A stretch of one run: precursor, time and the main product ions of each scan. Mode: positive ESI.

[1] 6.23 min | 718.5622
mz = 81.0775 93.0724 95.0878 97.0933 111.1128 137.1475 163.1693 239.2368 265.2501 282.2846 308.2906 313.2831 339.2965 340.2988 366.3457 398.3326 415.0553 575.4985 577.5176 578.5205 579.5084 659.2979
Rel. Int. = 0.049 0.049 0.091 0.041 0.046 0.046 0.052 0.090 0.116 0.113 0.091 0.072 0.060 0.036 0.052 0.041 0.042 0.038 1.000 0.395 0.072 0.036

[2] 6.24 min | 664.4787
mz = 193.1407 251.0567 272.2297 327.0798 328.0800 360.2953 383.1384 384.1421 385.1245 439.2047 440.2092 495.2654 496.2719 497.2739 551.3281 552.3330 553.3293 607.3916 608.4011 609.4031 653.8736 661.2897
Rel. Int. = 0.044 0.077 0.052 0.107 0.061 0.084 0.403 0.121 0.042 0.462 0.213 1.000 0.381 0.117 0.875 0.226 0.078 0.321 0.131 0.074 0.049 0.042

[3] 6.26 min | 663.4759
mz = 119.0849 143.0223 147.1218 307.1086 327.0803 339.2223 363.1652 377.2104 380.2993 383.1448 384.1436 391.1653 439.2053 440.1990 495.2644 496.2667 497.2656 551.3334 552.3265 553.3378 607.3953 608.3859
Rel. Int. = 0.063 0.043 0.032 0.056 0.203 0.037 0.037 0.040 0.040 0.426 0.065 0.040 0.731 0.219 1.000 0.260 0.135 0.869 0.297 0.063 0.250 0.148

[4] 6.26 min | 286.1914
mz = 146.0655 147.0718 157.0563 162.0560 164.9902 172.0897 175.0615 176.0704 183.0624 185.0686 186.0581 187.0569 188.0775 189.0788 198.0861 199.0946 200.0827 216.0995 229.1077 229.1753 269.1100 272.0933
Rel. Int. = 0.251 0.086 0.081 0.172 0.097 0.159 0.627 0.217 0.078 0.225 1.000 0.164 0.180 0.164 0.170 0.068 0.078 0.123 0.081 0.068 0.089 0.084

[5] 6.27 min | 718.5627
mz = 109.0998 111.1196 121.1021 123.1179 149.1310 153.1271 179.1851 216.0714 220.1095 239.2391 254.1875 265.2626 266.2477 282.2719 308.3001 313.2721 339.2862 363.6549 577.5232 578.5256 579.5306 580.5341
Rel. Int. = 0.056 0.076 0.049 0.054 0.101 0.051 0.056 0.061 0.052 0.120 0.066 0.142 0.056 0.167 0.189 0.113 0.096 0.054 1.000 0.527 0.240 0.049

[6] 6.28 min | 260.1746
mz = 147.0600 159.0677 162.0479 174.0602 175.0621 185.0860 188.0751 201.1284 204.0992 244.1766 258.1560
Rel. Int. = 0.124 0.307 0.134 0.094 1.000 0.104 0.124 0.064 0.099 0.119 0.257

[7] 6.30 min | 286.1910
mz = 146.0643 147.0692 158.0563 159.0679 172.0773 174.0574 175.0628 186.0556 187.0595 188.0736 189.0512 198.0884 200.0731 201.0780 203.0896 244.1266 256.1461 258.1866 268.3004 272.1983 273.1351 284.3529
Rel. Int. = 0.243 0.168 0.082 0.086 0.134 0.151 1.000 0.873 0.175 0.318 0.147 0.178 0.151 0.086 0.072 0.096 0.120 0.175 0.103 0.116 0.092 0.099

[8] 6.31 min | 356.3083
mz = 81.0718 159.0694 160.0740 172.0752 174.0602 176.0758 204.0718 223.1078 228.1438 258.1661 311.2943 342.2459
Rel. Int. = 0.259 1.000 0.407 0.593 0.432 0.346 0.272 0.407 0.494 0.333 0.259 0.309

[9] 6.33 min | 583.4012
mz = 169.0517 175.0788 187.0567 211.1428 215.0881 223.0883 239.1671 240.1686 267.1994 270.1824 286.1824 287.1789 296.1978 300.1803 357.1812 376.3309 385.2186 437.3246 438.3274 439.2843 566.3900 581.4118
Rel. Int. = 0.281 0.162 0.244 0.269 0.162 0.169 0.544 0.237 0.181 0.262 0.356 0.250 0.187 0.181 0.244 0.250 0.899 1.000 0.375 0.175 0.250 0.344

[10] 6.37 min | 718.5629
mz = 81.0744 95.0846 109.1062 111.1194 123.1204 149.1354 151.1497 165.1618 221.2262 239.2368 247.2433 260.1254 265.2559 282.2799 308.2943 313.2785 314.2676 321.2803 339.2874 577.5175 578.5194 579.5198
Rel. Int. = 0.030 0.031 0.039 0.038 0.051 0.025 0.026 0.044 0.043 0.109 0.037 0.025 0.063 0.107 0.061 0.092 0.033 0.027 0.114 1.000 0.524 0.108

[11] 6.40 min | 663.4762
mz = 166.1629 307.1050 327.0769 363.1695 364.1793 383.1417 384.1457 385.1496 439.2050 440.2057 441.2079 495.2655 496.2681 497.2718 521.1703 521.4032 551.3281 552.3324 553.3333 607.3869 608.3833 609.3936
Rel. Int. = 0.016 0.028 0.160 0.026 0.035 0.340 0.085 0.022 0.761 0.150 0.073 1.000 0.282 0.062 0.023 0.026 0.938 0.215 0.055 0.385 0.114 0.037

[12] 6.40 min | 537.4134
mz = 191.1880 210.0886 215.2193 250.1789 258.0533 266.2682 267.1426 283.2556 333.2262 369.2086 370.2112 377.1977 405.1678
Rel. Int. = 0.715 0.595 0.524 0.667 0.810 0.595 0.810 0.667 0.572 1.000 0.572 0.500 0.715

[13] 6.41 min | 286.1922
mz = 131.0859 145.0493 146.0648 147.0675 159.0572 160.0659 172.0811 175.0626 176.0699 184.0812 186.0586 187.0608 188.0706 198.0973 199.1062 200.0752 202.0915 212.0703 214.1226 217.0936 284.2219 284.3294
Rel. Int. = 0.077 0.094 0.248 0.091 0.126 0.074 0.123 0.688 0.114 0.089 1.000 0.211 0.277 0.094 0.091 0.074 0.094 0.080 0.097 0.077 0.066 0.089

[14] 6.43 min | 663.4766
mz = 147.1230 300.0059 307.1147 327.0751 333.9912 334.9853 363.1696 383.1410 384.1442 439.2042 440.2087 441.2021 465.3316 495.2678 496.2689 497.2802 551.3278 552.3334 553.3384 607.3912 608.3987 609.4062
Rel. Int. = 0.023 0.020 0.047 0.102 0.021 0.019 0.037 0.460 0.051 0.660 0.115 0.055 0.017 1.000 0.312 0.064 0.958 0.276 0.070 0.298 0.130 0.029

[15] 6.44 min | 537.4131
mz = 97.1059 111.1195 139.1234 149.1308 157.1199 165.1701 167.1420 221.2265 223.2123 247.2535 248.3070 257.2531 265.2567 273.2612 312.0930 348.1432 369.2130 395.4879 419.4429 434.7358 496.3000 515.0330
Rel. Int. = 0.371 0.392 0.319 0.247 0.206 0.227 0.278 0.309 0.216 0.598 0.392 1.000 0.680 0.278 0.247 0.268 0.237 0.412 0.258 0.423 0.227 0.423

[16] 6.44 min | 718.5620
mz = 69.0758 83.0869 93.0654 95.0878 97.1059 149.1297 151.1457 191.1847 239.2395 247.2448 265.2586 266.2627 267.2675 282.2842 308.2943 313.2660 339.2903 340.2978 577.5178 578.5191 579.5256 608.3719
Rel. Int. = 0.033 0.020 0.019 0.072 0.034 0.027 0.043 0.031 0.075 0.070 0.135 0.052 0.023 0.056 0.031 0.053 0.038 0.022 1.000 0.413 0.062 0.023

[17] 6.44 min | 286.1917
mz = 93.0724 119.0708 130.1243 146.0618 148.0818 150.1443 158.0641 159.0706 170.0866 172.0745 174.0586 175.0648 176.0756 184.0779 186.0580 187.0536 187.1257 188.0712 198.0918 201.0778 202.0891 284.2937
Rel. Int. = 0.061 0.065 0.072 0.063 0.072 0.059 0.072 0.067 0.067 0.063 0.069 0.609 0.108 0.072 1.000 0.102 0.056 0.100 0.143 0.087 0.069 0.059

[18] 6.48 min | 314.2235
mz = 146.0642 159.0696 160.0818 172.0809 174.0515 175.0637 176.0586 183.0706 184.0810 188.0703 189.0784 199.0649 201.0777 202.0822 210.0884 213.1000 228.1050 280.1635 296.1980 299.1783 312.1913 312.3672
Rel. Int. = 0.248 0.701 0.222 0.530 0.402 1.000 0.179 0.274 0.231 0.479 0.231 0.239 0.205 0.308 0.222 0.231 0.376 0.188 0.214 0.274 0.205 0.436

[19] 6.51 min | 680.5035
mz = 169.0009 236.1061 307.1128 308.1301 327.0835 337.0177 348.2853 383.1403 385.1362 407.1837 439.2043 440.2124 495.2642 496.2690 497.2636 526.4062 551.3259 552.3281 607.3923 608.3818 609.3871 663.4499
Rel. Int. = 0.080 0.058 0.055 0.066 0.097 0.097 0.083 0.321 0.088 0.077 0.414 0.160 1.000 0.354 0.146 0.077 0.420 0.204 0.403 0.240 0.080 0.229

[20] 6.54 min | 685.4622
mz = 169.0092 258.1858 316.2386 327.2254 363.1676 404.3973 441.1982 465.9909 495.2765 496.2751 498.2865 551.3215 552.3430 553.3115 554.3638 555.3548 608.3707
Rel. Int. = 0.475 0.876 0.475 0.650 0.775 0.950 1.000 0.800 0.525 0.525 0.650 0.500 0.400 0.650 0.625 0.625 0.500

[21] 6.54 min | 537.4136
mz = 231.0115 286.1803 288.2219 335.1947 369.2052 370.1489 393.1709 457.3354 477.2863
Rel. Int. = 0.643 1.000 0.834 0.762 0.643 0.500 0.595 0.762 0.786

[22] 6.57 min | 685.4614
mz = 214.1823 230.0923 255.2448 328.0796 354.3068 368.3365 383.1626 412.2545 440.2188 441.1917 496.2644 497.2514 553.2994 589.6516 610.3696 669.3990 682.0847
Rel. Int. = 0.581 0.581 0.651 0.512 0.512 0.651 0.465 0.674 0.628 0.605 1.000 0.581 0.465 0.535 0.767 0.628 0.372

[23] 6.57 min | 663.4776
mz = 220.7714 276.2404 296.0882 307.1083 327.0793 363.1726 383.1435 384.1425 439.2038 440.2012 495.2657 496.2681 497.2628 498.2838 551.3318 551.7412 552.3289 553.3266 606.4548 607.3885 608.3987 661.4775
Rel. Int. = 0.019 0.021 0.017 0.017 0.115 0.044 0.265 0.044 0.420 0.117 1.000 0.235 0.039 0.022 0.632 0.018 0.224 0.034 0.022 0.307 0.070 0.088

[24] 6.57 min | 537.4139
mz = 260.1666 285.1141 330.0568 369.2092 489.2814 500.3120 522.4072 535.4802
Rel. Int. = 0.458 0.542 0.688 1.000 0.625 0.521 0.417 0.688

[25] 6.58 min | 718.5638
mz = 71.0818 81.0717 85.0974 95.0877 113.1374 121.1033 125.1392 155.0097 163.1479 205.2203 239.2385 265.2529 282.2746 283.2816 284.2860 294.1938 308.2982 339.2983 340.2789 384.3114 577.5165 578.5162
Rel. Int. = 0.050 0.054 0.051 0.092 0.080 0.050 0.051 0.056 0.067 0.053 0.174 0.102 0.085 0.056 0.076 0.053 0.133 0.047 0.051 0.048 1.000 0.364

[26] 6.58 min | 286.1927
mz = 130.0682 132.0728 146.0635 147.0673 155.0653 159.0673 170.0551 174.0598 175.0664 176.0670 184.1156 186.0572 186.1856 187.0548 188.0744 189.0728 200.0773 201.0776 202.0863 211.0872 214.1357 268.1746
Rel. Int. = 0.167 0.097 0.337 0.090 0.118 0.087 0.149 0.101 0.389 0.229 0.087 1.000 0.097 0.094 0.295 0.142 0.094 0.090 0.288 0.069 0.094 0.153

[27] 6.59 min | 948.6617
mz = 280.1634 283.2466 284.1678 284.3305 285.1652 285.2933 286.1806 287.1836 288.1955 289.1948 290.2097 292.7088 294.9377 468.8716 506.3037 534.4660 551.3164 640.4468 663.4523 664.4443 686.4261 818.3903
Rel. Int. = 0.013 0.015 0.011 0.014 0.015 0.019 1.000 0.214 0.629 0.049 0.011 0.025 0.013 0.020 0.012 0.017 0.014 0.023 0.012 0.016 0.013 0.015

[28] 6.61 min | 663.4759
mz = 147.1202 236.8115 327.0762 328.0818 363.1780 383.1388 384.1407 439.1993 440.2048 441.2223 495.2632 496.2636 497.2693 510.0097 551.3257 552.3350 553.3377 569.0162 580.6151 607.3944 608.3975 609.3924
Rel. Int. = 0.020 0.022 0.103 0.026 0.031 0.238 0.056 0.425 0.129 0.046 1.000 0.277 0.041 0.020 0.585 0.165 0.024 0.022 0.026 0.208 0.126 0.034

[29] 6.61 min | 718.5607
mz = 81.0715 95.0859 97.0993 109.1018 155.0094 221.2353 239.2340 265.2532 266.2672 282.2846 283.2761 313.2673 315.2869 321.2682 339.2794 340.2821 386.2999 551.3209 575.4846 577.5160 578.5203 579.5248
Rel. Int. = 0.035 0.042 0.078 0.041 0.031 0.033 0.037 0.125 0.042 0.069 0.033 0.039 0.034 0.039 0.069 0.042 0.049 0.031 0.030 1.000 0.228 0.115

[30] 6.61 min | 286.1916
mz = 118.0641 120.0392 146.0618 158.0556 159.0750 160.0734 162.0578 172.0721 173.0770 174.0542 175.0642 184.0806 185.0938 186.0540 188.0701 202.0871 224.0981 228.0948 240.1385 270.1819 271.0941 284.3063
Rel. Int. = 0.184 0.126 0.174 0.163 0.216 0.153 0.116 0.332 0.121 0.384 1.000 0.116 0.121 0.963 0.247 0.126 0.137 0.142 0.116 0.116 0.179 0.205

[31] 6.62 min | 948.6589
mz = 286.0632 286.1815 287.1824 288.1963 289.1997 368.1523 497.7622 607.3799 685.4286
Rel. Int. = 0.011 1.000 0.191 0.348 0.042 0.015 0.013 0.015 0.014

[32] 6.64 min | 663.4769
mz = 243.1507 307.1028 327.0765 328.0826 363.1757 383.1419 384.1415 385.1483 439.2021 440.2032 495.2637 496.2678 497.2901 517.4211 551.3282 552.3297 553.3355 554.3453 583.2446 607.3895 608.3959 661.4796
Rel. Int. = 0.018 0.045 0.090 0.028 0.021 0.379 0.075 0.027 0.515 0.145 1.000 0.366 0.021 0.021 0.611 0.250 0.057 0.018 0.020 0.215 0.108 0.022

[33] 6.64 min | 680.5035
mz = 171.1370 181.1521 383.1338 384.1450 439.1960 440.2057 441.2176 485.3547 495.2627 496.2644 536.3529 546.1597 551.3295 552.3350 553.3625 607.3918 608.3998 609.3874 638.2859 663.4539 664.4532 677.2375
Rel. Int. = 0.069 0.069 0.116 0.141 0.302 0.285 0.092 0.064 1.000 0.275 0.059 0.097 0.797 0.223 0.089 0.446 0.057 0.136 0.067 0.124 0.114 0.057

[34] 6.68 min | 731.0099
mz = 144.0836 151.1457 163.1529 166.0888 177.1089 239.2384 244.1263 272.1664 282.2693 283.1803 333.1836 395.7414 509.9823 590.5190 591.5284 595.3304 685.4318 686.4395 686.7359 687.4384 688.4348 704.4680
Rel. Int. = 0.045 0.034 0.031 0.051 0.059 0.028 0.039 0.032 0.035 0.034 0.033 0.028 0.048 0.034 0.032 0.028 0.128 1.000 0.037 0.543 0.079 0.047

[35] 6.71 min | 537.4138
mz = 200.0755 258.1450 260.1909 286.1805 292.0394 369.2090 534.3478
Rel. Int. = 0.317 0.533 0.350 0.400 0.583 1.000 0.317

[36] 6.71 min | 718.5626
mz = 83.0868 109.1020 137.1380 149.1461 155.0175 239.2393 265.2442 266.2640 282.2809 308.2824 309.3003 313.2701 339.2878 419.2595 545.0835 552.3998 568.8651 577.5203 578.5178 579.5208 607.4280 687.4447
Rel. Int. = 0.039 0.072 0.051 0.040 0.048 0.094 0.166 0.030 0.192 0.035 0.030 0.033 0.053 0.035 0.039 0.035 0.044 1.000 0.292 0.093 0.031 0.031

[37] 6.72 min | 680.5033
mz = 117.0967 166.0940 307.1088 327.0800 363.1920 383.1418 406.0912 439.2066 440.2097 495.2635 496.0153 496.2571 551.3216 552.3245 553.3290 597.3220 601.4730 607.3885 608.3949 625.3891 663.4460 664.4553
Rel. Int. = 0.074 0.115 0.084 0.079 0.064 0.122 0.053 0.590 0.112 1.000 0.084 0.369 0.517 0.382 0.048 0.053 0.051 0.384 0.257 0.064 0.338 0.191

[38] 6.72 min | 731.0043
mz = 144.0757 214.1729 265.2389 288.2004 477.7740 495.2632 530.3622 558.3332 575.4974 589.5167 590.5338 591.5449 685.4283 685.7356 686.4395 687.4399 687.7741 688.4487 688.9831 704.4445 727.4167
Rel. Int. = 0.035 0.046 0.029 0.029 0.035 0.029 0.034 0.031 0.029 0.029 0.037 0.022 0.177 0.031 1.000 0.570 0.034 0.128 0.027 0.046 0.029

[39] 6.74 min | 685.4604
mz = 89.0582 117.0898 167.0922 171.1205 175.0955 243.1310 273.1764 283.1691 349.1780 354.2944 413.2772 427.3376 439.1986 440.2144 457.3082 496.2643 513.3698 552.3316 553.3373 607.5535 615.2763 683.0062
Rel. Int. = 0.773 0.591 0.818 0.727 0.795 0.477 0.795 0.932 0.523 0.545 0.455 0.477 0.568 0.545 0.591 0.614 0.455 0.591 1.000 0.568 1.000 0.477

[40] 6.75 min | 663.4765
mz = 177.1086 307.1071 320.2070 327.0756 335.9069 363.1740 383.1421 384.1519 421.2355 439.2028 440.2078 441.2106 495.2651 496.2647 497.2693 551.3275 552.3302 553.3351 607.3906 608.3962 609.3963 631.0925
Rel. Int. = 0.056 0.028 0.029 0.135 0.028 0.035 0.317 0.046 0.028 0.657 0.138 0.042 1.000 0.323 0.058 0.695 0.326 0.028 0.280 0.115 0.032 0.029

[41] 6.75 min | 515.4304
mz = 85.1032 89.0101 90.9994 115.0230 119.0219 133.0340 133.1075 143.0176 144.0221 145.0106 162.0306 177.1086 240.1521 258.1653 260.1713 261.1542 286.1804 352.7125 406.2838 471.0959 473.0902 513.4131
Rel. Int. = 0.059 0.076 0.087 0.104 0.093 0.062 0.059 1.000 0.076 0.067 0.093 0.098 0.081 0.056 0.056 0.107 0.079 0.053 0.079 0.070 0.084 0.056

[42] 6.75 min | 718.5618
mz = 95.0891 97.0994 109.1009 111.1192 149.1305 150.1284 211.0871 237.2141 239.2380 265.2481 282.2776 308.2943 313.2844 326.3497 339.2891 340.3020 495.2722 577.5178 578.5238 578.7435 579.5301 607.3750
Rel. Int. = 0.137 0.056 0.120 0.049 0.085 0.050 0.068 0.083 0.308 0.169 0.184 0.063 0.064 0.050 0.244 0.049 0.070 1.000 0.447 0.061 0.082 0.068

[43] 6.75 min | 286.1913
mz = 116.0506 129.0647 146.0640 147.0594 158.0718 159.0671 160.0774 172.0764 174.0553 175.0642 176.1006 184.1067 185.1026 186.0542 188.0771 189.0830 198.0968 202.0910 214.0982 228.1119 230.1211 244.1658
Rel. Int. = 0.124 0.186 0.333 0.119 0.095 0.429 0.129 0.129 0.105 0.733 0.105 0.129 0.138 1.000 0.419 0.167 0.214 0.176 0.105 0.157 0.114 0.133

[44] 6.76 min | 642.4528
mz = 89.0642 120.0603 130.1605 166.0886 167.0922 177.1086 214.0795 221.1597 283.1691 303.1379 304.2709 312.2050 312.2951 397.2003 421.2393 422.2928 463.2705 493.3357 570.3253 615.3553 639.3414 640.6075
Rel. Int. = 0.720 0.780 0.880 0.740 1.000 0.580 0.440 0.480 0.500 0.640 0.480 0.580 0.480 0.560 0.460 0.460 0.420 0.400 0.500 0.380 0.540 0.440

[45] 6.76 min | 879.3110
mz = 96.0909 116.0552 128.1467 172.1165 173.1183 215.1215 216.0967 217.1016 260.1663 268.0294 271.0210 286.0351 288.0317 291.2035 303.2045 471.1075 472.1094 473.1014 474.0987 475.0929 495.2772 537.3871
Rel. Int. = 0.055 0.115 0.026 0.333 0.039 0.082 0.033 0.148 0.044 0.032 0.031 0.116 0.029 0.038 0.035 1.000 0.298 0.625 0.130 0.036 0.033 0.044

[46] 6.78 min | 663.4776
mz = 144.0836 147.1138 177.1241 251.0566 307.1106 327.0793 340.1616 383.1472 385.1444 439.2057 440.2032 495.2662 496.2714 497.2851 529.9815 551.3295 552.3301 553.3363 607.3914 608.3932 609.3942 634.0755
Rel. Int. = 0.051 0.030 0.023 0.021 0.032 0.099 0.022 0.302 0.027 0.393 0.105 1.000 0.293 0.040 0.029 0.707 0.315 0.031 0.300 0.093 0.024 0.026

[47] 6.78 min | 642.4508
mz = 89.0583 133.1004 144.0760 146.0951 177.1090 188.0982 202.0823 222.1280 254.1363 265.1667 286.1593 287.1522 357.2165 378.1017 378.2132 393.1969 495.2639 590.8135 606.8792 615.8468 639.3510 640.4797
Rel. Int. = 0.756 0.683 0.805 0.707 0.537 0.732 0.610 0.488 0.585 0.585 1.000 0.780 0.585 0.512 0.683 0.610 0.756 0.902 0.585 0.854 0.561 0.537

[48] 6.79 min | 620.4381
mz = 133.0857 168.9350 177.1090 222.9458 224.1179 232.1274 240.9570 241.9601 242.9625 258.1454 259.1192 271.1579 333.2027 362.3063 375.2070 377.2082 409.1449 463.1479 465.2628 482.1176 578.3495 617.4632
Rel. Int. = 0.507 0.333 0.391 0.507 0.377 0.348 0.348 0.652 0.391 0.348 0.319 0.507 0.391 0.450 0.435 0.551 1.000 0.450 0.493 0.377 0.565 0.595

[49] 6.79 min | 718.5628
mz = 83.0811 95.0862 96.0910 122.1155 123.1177 139.1534 205.2022 221.2265 239.2374 247.2535 265.2544 283.2935 308.2942 313.2652 339.3157 340.9732 385.3120 402.2603 551.3226 577.5214 578.5305 607.3783
Rel. Int. = 0.063 0.056 0.060 0.045 0.136 0.047 0.065 0.069 0.155 0.082 0.171 0.050 0.093 0.065 0.056 0.047 0.060 0.048 0.060 1.000 0.365 0.050

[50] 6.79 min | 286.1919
mz = 146.0602 147.0674 158.0962 160.0739 175.0654 176.0671 183.0707 186.0576 187.0506 188.0696 198.0882 200.0724 202.0914 228.1028 284.1573 284.3350
Rel. Int. = 0.124 0.048 0.059 0.043 0.636 0.048 0.120 1.000 0.077 0.183 0.081 0.120 0.097 0.097 0.077 0.072

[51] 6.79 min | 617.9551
mz = 89.0630 144.0913 166.0889 177.1200 198.9414 226.1167 240.9674 256.9383 286.1809 287.1846 300.1936 327.2030 334.2857 363.2898 409.1476 410.1481 414.2893 415.2629 421.2332 577.3375 613.3501 615.3442
Rel. Int. = 0.679 0.396 0.340 0.698 0.226 0.302 0.274 0.340 1.000 0.283 0.208 0.226 0.226 0.406 0.311 0.330 0.226 0.226 0.226 0.877 0.255 0.217

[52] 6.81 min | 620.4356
mz = 136.0805 144.0761 186.9462 188.9560 240.9563 242.9568 243.9673 283.1806 286.1758 286.6882 288.2011 327.0995 330.3817 409.1531 410.1727 411.1675 421.2323 425.3120 525.3551 551.3230 577.3343 579.3384
Rel. Int. = 0.377 0.405 0.236 0.330 1.000 0.368 0.434 0.245 0.405 0.368 0.396 0.273 0.349 0.622 0.321 0.264 0.349 0.283 0.264 0.273 0.368 0.255

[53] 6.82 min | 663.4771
mz = 147.1140 251.0468 288.1903 307.1091 311.2942 327.0808 363.1726 383.1430 384.1515 439.2054 440.2065 495.2666 496.2736 497.2790 551.3286 552.3347 553.3339 607.3951 608.3906 609.4144 610.3864 652.7498
Rel. Int. = 0.031 0.067 0.032 0.053 0.032 0.135 0.031 0.293 0.130 0.693 0.272 1.000 0.320 0.078 0.717 0.239 0.052 0.385 0.107 0.042 0.037 0.058

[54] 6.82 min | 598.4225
mz = 85.1034 89.0644 95.0878 115.0848 174.0601 175.0623 177.1091 239.1352 264.1714 329.0969 339.2103 343.0954 396.3761 419.2302 420.2268 435.2148 442.1703 455.8657 465.2769 507.2947 513.3568 596.2892
Rel. Int. = 0.729 0.584 0.854 0.584 0.500 0.854 0.437 0.771 0.792 0.625 0.500 0.771 0.667 0.562 0.500 0.396 0.584 0.458 0.604 0.396 0.584 1.000

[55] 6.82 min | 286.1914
mz = 147.0696 159.0595 175.0658 176.0673 177.0752 184.0726 184.8777 186.0580 187.0630 188.0743 189.0787 198.0974 200.0708 214.0854 216.0899 268.1855
Rel. Int. = 0.089 0.132 0.413 0.100 0.117 0.075 0.068 1.000 0.338 0.299 0.075 0.132 0.135 0.096 0.124 0.093

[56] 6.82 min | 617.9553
mz = 85.1034 131.0641 133.0885 144.0787 170.9376 188.1420 221.1413 240.9566 242.9559 286.1744 287.1524 376.8141 377.2245 378.2260 399.2620 409.1422 410.1431 411.1689 421.2336 577.3278 578.3411 579.3367
Rel. Int. = 0.360 0.310 0.330 0.700 0.360 0.800 0.380 1.000 0.470 0.320 0.300 0.370 0.660 0.300 0.300 0.490 0.360 0.370 0.290 0.730 0.400 0.510

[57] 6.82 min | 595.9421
mz = 87.0429 89.0612 142.1089 144.0837 261.1343 265.1669 296.1984 298.2251 312.2284 333.1832 335.6509 396.3761 419.2474 465.2769 499.3439 525.3113 538.3939 543.4045 569.2972 571.3015 581.3856 587.4722
Rel. Int. = 0.500 0.500 0.432 1.000 0.473 0.392 0.270 0.351 0.324 0.324 0.324 0.284 0.378 0.297 0.311 0.270 0.311 0.365 0.297 0.324 0.270 0.365

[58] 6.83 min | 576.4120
mz = 89.0644 133.0931 143.0146 185.0771 188.0721 240.9616 242.9556 265.1565 270.1934 289.1649 313.2090 333.2030 354.2354 400.2178 409.1457 421.2466 429.7138 435.2148 445.1777 488.2957 558.4249 574.4136
Rel. Int. = 0.500 0.500 0.687 0.396 0.687 0.500 1.000 0.417 0.479 0.666 0.583 0.438 0.458 0.500 0.396 0.396 0.417 0.396 0.438 0.604 0.479 0.666

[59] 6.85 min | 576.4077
mz = 89.0643 105.0632 111.1194 168.9431 177.1088 179.1249 194.9607 202.1094 221.1410 223.1550 228.1242 289.1645 305.1614 333.1909 349.1784 372.2493 409.1496 425.3770 455.3208 457.3223 525.2812 573.4196
Rel. Int. = 0.667 0.600 0.645 0.645 0.734 1.000 0.711 0.912 0.645 0.755 0.734 0.600 0.556 0.934 0.578 0.556 0.956 0.600 0.556 0.600 0.556 0.778

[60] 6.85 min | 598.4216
mz = 97.1058 159.0753 165.0963 175.0704 184.0723 224.1464 241.1773 242.0392 312.2166 315.2197 321.1776 326.1659 330.2537 333.1792 334.1922 382.2773 422.2278 439.1991 493.2797 501.3535 542.0969 551.2922
Rel. Int. = 0.300 0.357 0.500 0.357 0.314 0.414 0.357 0.357 0.357 0.443 0.371 0.286 0.429 1.000 0.371 0.314 0.443 0.300 0.300 0.300 0.486 0.343

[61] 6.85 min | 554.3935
mz = 133.0929 166.0926 175.0620 177.1088 210.1068 283.2552 377.2153 469.3549 515.3508 550.6440 551.3550 551.6302 552.4136 552.6326
Rel. Int. = 0.416 0.569 0.431 0.278 0.333 0.305 0.333 0.278 0.431 0.555 0.375 1.000 0.250 0.375

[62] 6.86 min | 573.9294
mz = 107.0851 127.1531 133.0929 137.1381 162.0637 177.1258 268.1746 270.2558 272.1032 286.1807 287.1884 288.2007 299.1562 313.2085 345.1168 399.2089 422.2408 441.3122 529.5263 569.3275 571.8616 572.4067
Rel. Int. = 0.407 0.542 0.458 0.559 0.407 0.407 0.441 0.542 0.458 0.729 0.458 0.508 0.949 0.458 0.458 1.000 0.458 0.441 0.424 0.525 0.525 0.475

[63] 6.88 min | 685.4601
mz = 148.1203 234.1610 271.2414 280.2805 286.1803 330.7747 415.1322 420.3171 439.2010 440.2143 441.2179 495.2793 496.2590 497.2751 497.3788 537.3871 547.4818 553.3588 608.5121
Rel. Int. = 0.706 0.804 0.490 0.373 0.569 0.431 0.471 0.490 0.314 0.726 0.412 0.255 1.000 0.608 0.412 0.824 0.647 0.373 0.667

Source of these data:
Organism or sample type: Pseudomonas aeruginosa
MS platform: microTOF LC
Run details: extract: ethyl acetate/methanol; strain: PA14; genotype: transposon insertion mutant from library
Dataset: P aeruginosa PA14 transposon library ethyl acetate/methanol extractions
